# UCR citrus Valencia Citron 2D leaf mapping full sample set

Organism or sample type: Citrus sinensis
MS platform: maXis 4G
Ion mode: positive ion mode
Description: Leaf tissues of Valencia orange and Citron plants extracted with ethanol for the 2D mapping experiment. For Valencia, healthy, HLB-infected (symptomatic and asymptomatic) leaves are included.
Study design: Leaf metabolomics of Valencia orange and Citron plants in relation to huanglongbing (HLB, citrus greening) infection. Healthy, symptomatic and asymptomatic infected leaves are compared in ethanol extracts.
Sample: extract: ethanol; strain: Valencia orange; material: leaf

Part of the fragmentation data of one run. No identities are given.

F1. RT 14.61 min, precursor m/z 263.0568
181.004:100;
204.019:82;
144.980:70;
191.000:57;
182.998:30;
121.967:30;
206.019:29;
131.962:29;
146.978:17;
123.964:16;
138.992:12;
189.009:10;
192.001:9;
221.045:9;
179.038:8;
261.123:7;
203.996:7;
182.002:7;
139.981:6;
162.008:6;
148.995:6;
145.986:4

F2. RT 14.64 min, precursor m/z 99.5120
97.009:100;
88.004:74;
98.006:44;
89.000:30;
78.998:8;
83.996:6;
93.999:5;
92.948:4;
88.060:3;
83.080:3;
88.083:3;
79.993:2;
74.939:2;
91.010:2;
94.943:2;
91.963:2

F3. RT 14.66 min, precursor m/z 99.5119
97.009:100;
88.004:78;
78.997:38;
98.006:36;
89.002:21;
92.949:10;
91.008:7;
79.996:6;
84.995:5;
83.994:5;
74.931:4;
94.027:4;
76.932:4;
92.998:4;
91.984:4;
87.004:3

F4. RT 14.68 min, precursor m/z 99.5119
97.009:100;
88.004:80;
98.008:31;
96.008:15;
89.001:12;
91.965:9;
79.998:8;
91.007:7;
77.992:5;
97.131:3

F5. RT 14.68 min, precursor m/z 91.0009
88.004:100;
89.001:36;
78.999:32;
79.995:16;
83.996:9;
79.018:5;
82.994:4;
81.995:3;
86.020:3

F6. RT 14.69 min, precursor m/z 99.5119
88.004:100;
87.004:88;
97.008:88;
97.027:67;
98.007:45;
78.998:41;
77.999:40;
96.010:38;
90.947:18;
74.932:16;
91.006:15;
89.002:9;
92.947:8;
93.016:6

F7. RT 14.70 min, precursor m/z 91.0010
88.004:100;
89.002:41;
78.998:16;
88.066:9;
87.010:6;
79.018:6;
83.995:5;
80.928:4

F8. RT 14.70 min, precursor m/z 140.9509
140.950:100;
98.975:32;
116.984:17;
128.949:12;
126.042:9;
100.897:8;
120.989:8;
131.950:7;
111.990:6;
126.906:6;
113.951:6;
126.971:5;
114.969:5;
96.970:5;
90.942:4;
118.942:4;
117.932:4;
88.929:4;
110.954:4;
125.959:4;
130.952:4

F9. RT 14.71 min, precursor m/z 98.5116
87.004:100;
96.009:41;
97.009:32;
78.998:13;
77.997:9;
88.005:9;
88.027:7;
82.995:5;
95.010:5;
93.001:4;
89.962:4;
90.946:3

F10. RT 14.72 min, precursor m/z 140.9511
140.951:100;
98.976:18;
117.936:6;
113.961:4;
131.969:4;
116.986:3;
130.965:3;
124.937:3;
110.957:3;
97.969:3;
122.070:3;
100.943:2;
108.935:2;
80.055:2;
83.930:2;
107.962:2;
126.933:2;
118.009:2;
134.999:2;
129.943:2;
136.953:2;
74.952:2

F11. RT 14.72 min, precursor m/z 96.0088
92.998:100;
83.994:15;
96.006:11;
87.003:9

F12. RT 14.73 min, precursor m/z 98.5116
87.004:100;
96.010:28;
97.008:25;
77.997:12;
88.004:11;
82.997:7;
86.005:5;
95.009:3;
88.024:3;
96.914:2

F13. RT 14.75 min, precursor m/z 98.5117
87.004:100;
96.008:61;
97.010:20;
77.996:7;
89.937:5;
88.022:3;
90.946:3;
88.003:3;
92.947:3;
78.995:2

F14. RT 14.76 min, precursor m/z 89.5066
87.004:100;
77.999:19;
86.006:3;
82.996:3;
88.006:3;
77.001:1

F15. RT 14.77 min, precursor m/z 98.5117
87.003:100;
96.010:28;
77.999:16;
88.004:12;
97.011:9;
82.996:8;
92.951:4;
84.994:4;
88.022:3;
86.001:3;
95.009:3;
77.005:3;
89.941:2

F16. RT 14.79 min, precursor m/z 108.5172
87.004:100;
96.010:47;
77.999:35;
86.006:22;
105.016:10;
106.037:8;
99.953:6;
87.108:5;
88.007:4;
88.022:4;
90.949:4;
104.014:4;
98.016:4;
98.938:4;
99.869:3;
97.988:3;
99.013:3;
95.029:2;
97.026:2

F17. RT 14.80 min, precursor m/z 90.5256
87.004:100;
77.998:28;
88.004:21;
88.023:14;
88.998:3;
79.020:3;
82.996:3

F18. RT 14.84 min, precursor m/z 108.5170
87.004:100;
86.006:18;
96.008:16;
77.998:15;
97.029:7;
77.001:7;
83.002:5;
99.950:3;
88.006:3;
95.008:3;
88.951:3;
97.952:2;
98.056:2;
79.943:2;
98.003:2;
98.948:2;
106.031:2

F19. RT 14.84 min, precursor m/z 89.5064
87.004:100;
77.999:25;
88.004:2;
82.996:2;
86.007:2

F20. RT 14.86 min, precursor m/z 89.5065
87.004:100;
77.998:22;
86.008:4;
82.997:3;
88.005:2

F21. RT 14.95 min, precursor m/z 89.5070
87.004:100;
79.022:17;
77.002:14;
77.999:13

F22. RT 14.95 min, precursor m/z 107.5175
87.004:100;
99.948:29;
77.999:28;
96.010:17;
100.947:10;
86.006:9;
90.949:8;
81.998:5;
96.999:5;
102.951:5;
81.944:4;
95.006:4;
98.955:4;
97.953:4;
82.926:4;
90.900:3

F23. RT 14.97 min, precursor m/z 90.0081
87.004:100;
77.999:28;
86.004:9;
88.005:7;
78.998:4;
88.023:2

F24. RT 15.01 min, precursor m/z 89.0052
87.004:100;
77.999:29;
82.993:28;
89.002:27;
86.984:26
